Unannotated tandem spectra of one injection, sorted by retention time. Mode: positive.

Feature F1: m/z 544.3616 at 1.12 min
544.3625 13
542.3242 79
525.1828 14
524.3094 6
518.3253 100
500.3140 6
488.3595 14
488.3000 5
473.2640 22
471.3263 4
415.2124 6
391.1693 5
184.0725 49
88.1124 6

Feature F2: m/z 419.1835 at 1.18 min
419.1803 26
274.2727 100
256.2628 9
149.0220 16

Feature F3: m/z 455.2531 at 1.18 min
455.2576 6
419.1813 37
356.2503 2
274.2733 100
256.2654 9
209.0778 4
191.0731 2
149.0237 7
59.0621 49

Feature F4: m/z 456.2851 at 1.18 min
456.2819 16
419.3415 8
419.1799 41
274.2724 100
256.2586 3
209.0781 3
156.1391 10
149.0215 8
119.0852 2
60.0647 4
59.0629 16

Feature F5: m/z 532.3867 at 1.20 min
532.3830 21
520.3364 88
515.3535 6
502.3282 4
494.3218 43
484.3823 5
476.3154 4
468.3072 6
456.2794 4
455.2534 3
419.1800 3
277.2178 3
274.2722 8
184.0719 100

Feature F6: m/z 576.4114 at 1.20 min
576.4083 22
532.3839 31
520.3381 100
515.3601 8
502.3250 6
494.3612 4
494.3205 49
484.3798 4
468.2997 6
456.2635 4
419.1920 3
403.2340 6
274.2710 8
184.0727 64

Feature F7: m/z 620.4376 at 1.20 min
620.4369 24
603.4060 8
576.4109 40
559.3820 14
532.3781 30
520.3373 100
515.3561 15
494.3214 52
468.3065 7
447.1649 8
419.1814 12
277.2146 6
274.2701 10
184.0727 57

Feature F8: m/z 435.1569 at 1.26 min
435.1579 45
425.3437 36
425.2163 22
398.3314 63
398.3156 40
398.2037 100
291.1570 36
264.1371 59
249.1163 23
208.1053 23
207.1015 40
136.0839 26
135.0800 33
133.0634 55

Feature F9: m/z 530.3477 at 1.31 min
530.3514 18
516.3107 65
516.2467 4
501.3902 5
501.2968 100
457.2308 23
415.2160 8
389.2663 5
317.2770 7
299.2533 4
249.1131 6
135.0797 6
133.0647 6
88.1129 13

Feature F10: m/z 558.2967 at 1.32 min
558.2945 100
530.3432 7
530.3075 2
516.3130 17
501.2951 22
499.2218 20
471.2729 2
457.2343 5
415.2163 2
389.2716 2
317.2683 2
299.2557 3
281.2439 2
104.1081 3

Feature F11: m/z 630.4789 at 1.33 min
630.4767 19
566.3198 100
558.2958 50
530.3427 3
516.3120 4
507.2466 50
501.2958 5
499.2214 10
459.2840 3
133.0858 2

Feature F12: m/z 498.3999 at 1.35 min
498.4039 23
482.3251 100
482.2010 11
478.2945 59
464.3178 10
460.2827 9
454.3715 9
450.3784 7
424.3436 90
371.1976 27
337.2737 38
327.2025 15
283.1747 11
184.0736 39

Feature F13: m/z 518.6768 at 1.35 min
498.3990 44
482.3232 93
482.2008 16
478.3185 17
478.2910 70
464.3116 15
454.3663 20
424.3413 100
371.1981 28
337.2742 57
327.2045 30
184.0727 41
177.1104 10
133.0855 9

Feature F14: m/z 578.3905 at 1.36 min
520.3398 100
502.3301 13
184.0736 52
124.9997 2

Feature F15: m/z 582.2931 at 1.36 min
582.2942 10
578.3868 2
523.2213 3
520.3406 100
502.3287 11
451.1653 3
184.0734 25

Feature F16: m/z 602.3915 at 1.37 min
590.4277 15
590.3182 11
582.2936 21
578.3880 3
573.4018 3
561.2668 3
544.3382 17
531.2469 7
523.2228 3
520.3392 100
502.3281 11
451.1698 3
337.2724 2
184.0727 11

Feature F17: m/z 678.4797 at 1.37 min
678.4806 33
661.4578 7
634.4528 34
617.4260 6
602.3336 10
590.4268 14
590.3200 8
582.2949 21
544.3425 28
531.2473 9
520.3397 100
502.3247 14
291.2322 5
184.0725 7

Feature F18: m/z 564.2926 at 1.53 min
564.2944 5
558.4498 17
558.2953 19
547.2661 8
546.3555 100
544.3398 18
542.3209 23
528.3417 7
520.3381 30
502.3255 5
499.2182 4
483.2465 11
184.0736 17
119.0859 14

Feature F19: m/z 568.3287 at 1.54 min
558.4516 9
558.2962 14
547.2689 13
546.3522 100
544.3405 23
542.3208 15
528.3413 6
520.3380 36
518.3226 5
509.2637 15
502.3295 5
499.2242 6
483.2511 7
184.0744 16

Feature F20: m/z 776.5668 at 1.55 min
776.5725 20
644.4931 100
627.4627 3
600.4664 39
570.3541 3
459.2792 25
415.2526 10
283.1750 2
177.1121 4
133.0857 5

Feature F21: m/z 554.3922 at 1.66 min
554.3915 9
533.3437 14
512.4152 29
496.3391 100
495.3866 3
478.3282 5
327.2004 10
184.0720 14

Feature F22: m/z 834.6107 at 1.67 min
834.6154 100
688.5186 33
671.4915 2
635.3845 8
554.3929 6
533.3448 4
518.3237 2
512.4145 8
503.3007 7
496.3383 69
478.3260 4
184.0722 3
177.1105 4
133.0851 5

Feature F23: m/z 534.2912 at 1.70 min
534.2944 92
518.3209 100
475.2197 15
459.2477 71
313.2733 7
104.1067 3

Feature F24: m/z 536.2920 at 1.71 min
536.2977 17
534.2938 100
518.3202 31
475.2210 17
459.2460 18

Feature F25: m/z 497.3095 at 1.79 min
495.7562 3
479.3322 35
429.3193 96
314.2779 4
185.0764 25
184.0733 100
124.9993 5
105.1109 4
104.1076 12

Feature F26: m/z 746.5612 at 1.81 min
746.5638 100
729.5344 1
702.5364 31
685.5076 1
547.3326 13
522.3560 1
503.3051 6
221.1388 1
177.1120 2
133.0858 3

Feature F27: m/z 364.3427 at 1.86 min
364.3440 8
347.1727 2
336.3180 22
319.2824 24
151.0963 100
133.0848 4

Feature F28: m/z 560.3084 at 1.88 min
560.3101 27
510.3543 100
501.2368 5
492.3426 5
465.2201 2
426.3562 10
331.1454 4
235.1468 4
184.0725 57

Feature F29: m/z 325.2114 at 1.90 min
325.2133 100
319.1958 20
298.2767 23
165.1637 5

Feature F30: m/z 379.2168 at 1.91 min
360.2128 2
337.2041 100
325.2348 8
325.2109 51
319.1934 23
298.2816 2
298.2706 3
160.1161 2
56.9770 4

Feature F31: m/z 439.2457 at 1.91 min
439.2443 14
408.3726 8
380.3363 13
379.2539 35
379.2159 13
363.3096 42
360.2184 7
338.2087 11
337.2058 100
325.2126 22
319.1924 28
263.1291 8
195.1225 43
135.0816 8

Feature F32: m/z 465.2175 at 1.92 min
439.2472 17
408.3620 7
380.3365 10
379.2506 44
379.2155 14
363.3085 19
338.2069 10
337.2053 100
331.1483 12
325.2098 19
319.1918 31
237.1637 10
235.1477 24
195.1210 22

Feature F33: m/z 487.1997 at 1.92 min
487.2016 26
480.3430 100
480.3084 17
439.2492 15
380.3418 9
379.2495 46
363.3124 12
339.2881 24
337.2055 38
331.1468 12
319.1980 11
235.1483 21
195.1213 10
184.0746 10

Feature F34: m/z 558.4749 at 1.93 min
544.3991 3
544.3370 100
532.3887 3
532.3378 25
487.2010 3
485.2625 46
480.3447 8
473.2641 10
379.2515 3
339.2893 6
327.2864 4
146.9815 3

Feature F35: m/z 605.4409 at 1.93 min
572.4597 46
572.3722 19
544.3364 100
532.3937 6
532.3370 20
487.2046 4
485.2646 41
480.3417 9
473.2667 12
373.2318 12
372.2286 5
371.2304 3
325.2111 9
184.0714 5

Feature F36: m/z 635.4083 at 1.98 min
635.4110 78
591.4598 8
591.3868 90
575.4119 100
570.4568 70
553.4273 3
371.2287 11

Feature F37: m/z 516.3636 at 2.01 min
516.3661 62
491.3717 14
491.3108 3
491.2282 17
457.2915 31
435.1687 100
409.3311 7
379.1058 9
376.3177 66
376.2381 5
229.0020 48
223.0536 4
183.0416 20
165.0301 15

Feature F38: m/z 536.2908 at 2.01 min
536.2875 11
516.3622 69
491.3692 12
491.2487 4
491.2263 16
471.2084 4
457.2885 25
435.1675 100
379.1068 7
376.3186 28
327.2882 4
229.0021 34
183.0418 14
165.0296 7

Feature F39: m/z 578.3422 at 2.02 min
578.3405 41
536.2919 7
533.2812 23
516.3619 50
491.2339 18
457.2877 24
435.1691 100
379.1031 8
376.3182 26
237.1637 6
229.0015 26
183.0415 9
133.0643 5
119.0857 19

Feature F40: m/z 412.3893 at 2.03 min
353.3290 24
353.1872 100
348.2858 26
336.3183 14
319.3033 9
319.2945 15
159.0189 6
149.1305 4
147.1169 11
137.1362 8
59.0624 94

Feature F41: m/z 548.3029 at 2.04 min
548.3060 63
531.2735 100
512.3605 69
510.3543 89
494.3476 5
492.3435 12
489.2345 6
411.1779 5
397.1983 10
263.1280 9
185.0761 4
184.0730 27
133.0641 10
119.0857 54

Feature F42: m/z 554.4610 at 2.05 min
554.4613 14
548.3685 19
548.3069 57
531.2709 100
512.3595 40
510.3535 46
492.3447 10
489.2350 7
411.1775 6
397.1991 10
263.1255 11
184.0729 9
133.0641 5
119.0845 7

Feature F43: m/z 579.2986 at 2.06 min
579.2926 5
576.4152 7
576.3282 100
548.3076 5
534.2856 2
531.2720 72
512.3591 3
510.3569 3
411.1794 5
397.2007 9
307.1161 3
263.1267 10
133.0638 3
119.0863 7

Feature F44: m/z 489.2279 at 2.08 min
487.3612 100
438.3798 27
433.1535 32
421.3528 14
377.0899 19
352.3194 3
335.1770 2
321.0292 6
239.1496 29
147.0205 3

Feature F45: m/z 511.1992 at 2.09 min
511.2007 21
506.2440 11
493.3492 31
493.2101 5
489.2178 63
487.3613 12
455.1360 13
433.1551 87
377.0925 87
335.1762 9
321.0294 40
185.0761 22
184.0737 100
104.1083 18

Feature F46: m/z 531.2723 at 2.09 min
531.2753 26
511.3597 100
511.1982 7
510.3563 3
493.3502 9
489.2146 5
455.1354 3
433.1555 5
377.0949 4
185.0769 6
184.0738 22
133.0647 5
119.0858 25

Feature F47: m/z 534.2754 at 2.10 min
534.2744 30
532.3378 100
532.2781 5
531.3883 6
531.2735 8
511.3580 16
489.2136 4
478.2095 3
475.2653 3
473.2650 59
433.1540 53
377.0910 8
327.2885 5
321.0284 3

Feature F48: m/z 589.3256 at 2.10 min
589.3283 100
553.2562 40
547.3597 2
547.2696 10
534.2756 6
532.3387 15
531.2717 2
512.2018 1
511.3630 2
473.2632 9
456.1391 2
433.1523 12
377.0924 2
59.0631 24

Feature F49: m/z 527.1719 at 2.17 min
527.1706 4
510.1871 4
466.4085 6
443.3354 100
399.3080 21
377.0962 3
374.3033 7
328.2065 2
327.2037 3
133.0865 3

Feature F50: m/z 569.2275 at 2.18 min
569.2288 50
527.4347 19
527.1775 10
511.1956 2
510.4091 2
510.1900 7
466.4096 5
454.1281 3
443.3338 100
399.3080 20
374.3058 3
328.2070 5
327.2025 7
177.1125 2

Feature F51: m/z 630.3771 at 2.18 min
630.3754 15
569.4166 12
569.2281 86
527.4347 17
527.1733 8
511.3586 7
511.1950 6
510.1919 6
466.4070 6
443.3340 100
399.3063 16
374.3026 4
328.2079 5
327.2029 6

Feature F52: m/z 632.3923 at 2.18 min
632.3913 31
630.3727 23
569.4133 15
569.2283 93
531.2800 5
527.4345 20
527.1700 9
526.4302 6
510.2053 5
466.4115 5
443.3344 100
399.3056 23
328.2065 8
102.1288 21

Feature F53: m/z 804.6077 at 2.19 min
804.6039 54
716.5513 100
632.3921 7
630.3720 3
591.3552 5
569.2291 13
527.4349 3
503.3040 14
443.3343 12
399.3067 2
177.1119 4
133.0851 4

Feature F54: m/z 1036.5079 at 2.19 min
1036.5118 30
804.6043 37
804.5330 4
716.5514 28
632.3959 2
591.3570 3
569.2320 4
548.3010 50
531.2745 100
503.3067 4
443.3346 3
411.1795 3
397.2007 6
119.0854 4

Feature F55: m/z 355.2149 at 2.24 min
355.2188 13
331.2149 81
313.2038 100
295.1926 30
56.9718 8

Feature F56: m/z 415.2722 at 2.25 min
373.2651 6
373.2297 8
355.2816 100
355.2529 4
355.2156 7
349.2292 3
331.2144 69
313.2045 64
295.1935 6
119.0831 3

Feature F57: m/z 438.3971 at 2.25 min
421.3544 43
415.3070 7
415.2816 12
373.2633 15
373.2291 8
355.2832 90
355.2532 12
355.2180 10
331.2169 61
313.2046 60
239.1492 100
177.1117 7
133.0858 37
89.0602 11

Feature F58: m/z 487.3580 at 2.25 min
487.3615 68
438.3797 72
421.3534 48
415.2838 18
387.2809 6
373.2627 21
355.2823 53
355.2534 12
355.2154 7
331.2164 41
313.2047 38
239.1481 100
177.1116 6
133.0866 9

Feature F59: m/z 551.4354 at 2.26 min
551.4301 14
531.3834 15
531.2740 100
531.1665 16
511.3575 73
511.1972 59
508.3763 29
487.3582 27
455.1335 25
438.3784 20
331.2165 13
184.0739 13
133.0641 14
119.0857 26

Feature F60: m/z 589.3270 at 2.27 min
589.3284 83
553.2576 100
534.2859 2
531.2748 8
511.3586 5
511.1980 4
59.0631 21

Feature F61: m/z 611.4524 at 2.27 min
589.4296 11
589.3276 100
553.2565 80
551.4330 7
531.2723 7
511.3628 5
331.2152 5
313.2052 5

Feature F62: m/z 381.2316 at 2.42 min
357.2268 13
339.2196 100
321.2091 10
289.2576 2

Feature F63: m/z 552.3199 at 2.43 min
546.3553 3
545.4022 100
540.4460 37
523.4213 2
327.2011 12

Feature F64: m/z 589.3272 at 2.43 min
589.3278 29
552.3195 2
546.3514 3
545.4009 100
540.4484 33
523.4163 2
327.1999 8
59.0628 12

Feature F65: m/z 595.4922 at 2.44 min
595.4868 3
589.4277 100
589.3270 43
577.4826 6
560.4712 3
559.4662 4
552.3237 2
546.3500 3
545.4000 87
540.4462 34
523.4236 2
327.2008 6

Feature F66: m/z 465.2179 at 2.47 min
403.2174 7
391.1729 8
339.2184 15
331.1403 12
327.3160 7
327.2267 100
327.0721 19
300.2876 19
235.1479 15
220.1264 8
209.0808 13
167.0339 17
149.0218 60
119.0893 12

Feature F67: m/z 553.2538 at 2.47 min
553.2572 99
465.2155 14
421.2299 7
403.2121 24
391.2916 25
331.1447 30
327.2260 100
300.2880 10
237.1627 12
235.1483 46
223.1482 10
220.1258 14
209.0853 14
149.0230 45

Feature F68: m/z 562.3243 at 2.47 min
562.3278 100
553.4567 6
553.2537 64
503.2546 12
403.2853 5
403.2161 13
327.2274 27
327.0786 5
300.2920 12
235.1469 16
223.1497 5
167.0326 6
149.0234 11
104.1071 5

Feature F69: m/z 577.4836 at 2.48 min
577.4782 9
562.3770 11
562.3268 100
562.2828 7
553.2562 56
532.2783 8
503.2563 29
403.2104 7
361.1986 6
327.2268 22
300.2907 6
235.1476 11
149.0264 7
119.0846 10

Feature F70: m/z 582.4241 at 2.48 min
582.4283 10
577.4855 15
577.3313 10
562.3277 100
553.2518 43
524.3712 99
506.3602 6
503.2550 18
403.2144 6
331.1468 6
327.2273 22
300.2893 13
235.1469 7
184.0739 22

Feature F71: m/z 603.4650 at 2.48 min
603.4633 10
583.3851 52
562.3300 11
553.2554 6
525.3749 13
524.3721 22
357.2298 2
339.2203 12
321.2112 3
219.1746 100
203.1435 2
184.0733 3

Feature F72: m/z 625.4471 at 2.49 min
625.4475 48
612.4136 18
603.4683 35
595.4933 42
583.3857 100
577.4792 64
562.3300 27
559.4711 36
553.2542 21
525.3757 38
524.3684 46
339.2208 40
279.2311 27
219.1739 86

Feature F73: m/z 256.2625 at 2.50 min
256.2643 100
239.1348 4
163.0759 15
158.1602 12
127.0927 19
116.1031 3
71.0871 10
57.0765 13
57.0710 16
55.0560 2

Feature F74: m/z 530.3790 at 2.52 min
530.3781 7
524.3709 100
506.3597 15
471.3058 2
341.3057 4
184.0735 61
124.9999 3

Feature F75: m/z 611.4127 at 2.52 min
611.4144 17
546.3522 100
530.3766 2
524.3696 19
506.3591 2
487.2796 57
341.3040 5

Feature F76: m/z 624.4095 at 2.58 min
562.3188 5
520.4173 12
520.3396 36
520.2579 23
503.4052 8
503.2321 88
437.1421 5
433.1524 44
381.0861 6
377.0909 100
321.0295 34
184.0748 7
165.0305 7
59.0623 7

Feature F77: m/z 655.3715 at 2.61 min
639.3143 3
638.3052 100
637.3038 14
582.2444 58
581.2416 18
526.1833 13
525.1793 7
393.0869 3
337.0245 3

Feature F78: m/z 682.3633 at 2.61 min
682.3608 100
680.1771 1
655.3311 1
638.3077 16
637.3037 18
582.2454 16
581.2411 12
526.1826 5
525.1791 4
470.1207 1
469.1182 1
394.0905 1
393.0865 1
337.0236 1

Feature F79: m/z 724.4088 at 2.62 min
724.4078 100
695.3565 82
682.3596 20
637.3042 6
581.2392 3
88.1146 22

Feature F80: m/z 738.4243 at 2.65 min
738.4197 100
659.2864 1
637.3036 16
581.2429 5
525.1763 1
408.3670 15
391.3409 29
195.1214 32
177.1120 1
151.0960 1
133.0847 1
102.1280 18
102.0917 1

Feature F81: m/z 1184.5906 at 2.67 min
1184.5979 45
975.4604 2
974.9587 6
659.2853 6
654.3300 3
637.3027 12
548.2994 11
531.2737 100
411.1791 2
397.2003 4

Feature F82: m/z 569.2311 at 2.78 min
569.2335 11
531.2740 100
411.1795 6
397.1997 8
353.2654 8
307.1170 5
263.1266 9
235.1493 3
133.0639 7
119.0854 13

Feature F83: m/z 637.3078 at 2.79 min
637.3070 100
581.2434 41
576.3319 13
569.2278 2
531.2746 43
525.1803 10
469.1173 2
411.1815 2
397.2007 4
393.0865 3
337.0239 3
307.1188 1
263.1279 4
119.0856 2

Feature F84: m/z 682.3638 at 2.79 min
682.3637 100
659.2881 38
637.3061 24
581.2429 13
531.2714 1
525.1811 3

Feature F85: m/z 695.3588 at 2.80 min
695.3591 92
682.3634 100
659.2862 11
637.3035 25
581.2419 13
525.1785 3
59.0628 15

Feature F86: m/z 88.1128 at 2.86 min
88.1134 100
70.0653 4
53.0038 3

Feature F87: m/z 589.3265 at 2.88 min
589.3262 30
553.2548 100
419.1832 4
59.0628 20

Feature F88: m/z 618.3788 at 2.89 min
618.3762 58
614.5317 4
597.5103 4
589.3265 65
579.4968 7
553.2545 100
531.2724 4
419.1759 4
317.2671 21
299.2577 25
281.2477 17
263.2355 8
245.2284 5
88.1129 44

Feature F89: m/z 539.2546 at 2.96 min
539.2509 17
520.3892 4
510.3906 100
510.3564 14
508.7852 5
508.7502 3
379.2833 24
283.1677 4
250.9702 4
231.0753 4
184.0718 64
159.0807 16
145.0626 2
124.9971 7

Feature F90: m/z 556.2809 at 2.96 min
556.2890 8
539.3915 38
539.2589 89
538.3857 82
520.3698 7
510.3881 100
483.1899 14
379.2746 12
371.1070 9
253.1203 7
184.0736 57
175.0162 11
159.0801 52
131.0853 9

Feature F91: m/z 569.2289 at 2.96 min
569.2263 47
539.3900 25
539.2549 100
538.3859 56
510.3900 68
510.3545 10
483.1949 22
379.2730 8
373.0933 12
253.1223 9
231.0730 8
225.0530 10
184.0721 25
159.0808 44

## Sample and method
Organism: Homo sapiens
This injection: material: plasma
Title: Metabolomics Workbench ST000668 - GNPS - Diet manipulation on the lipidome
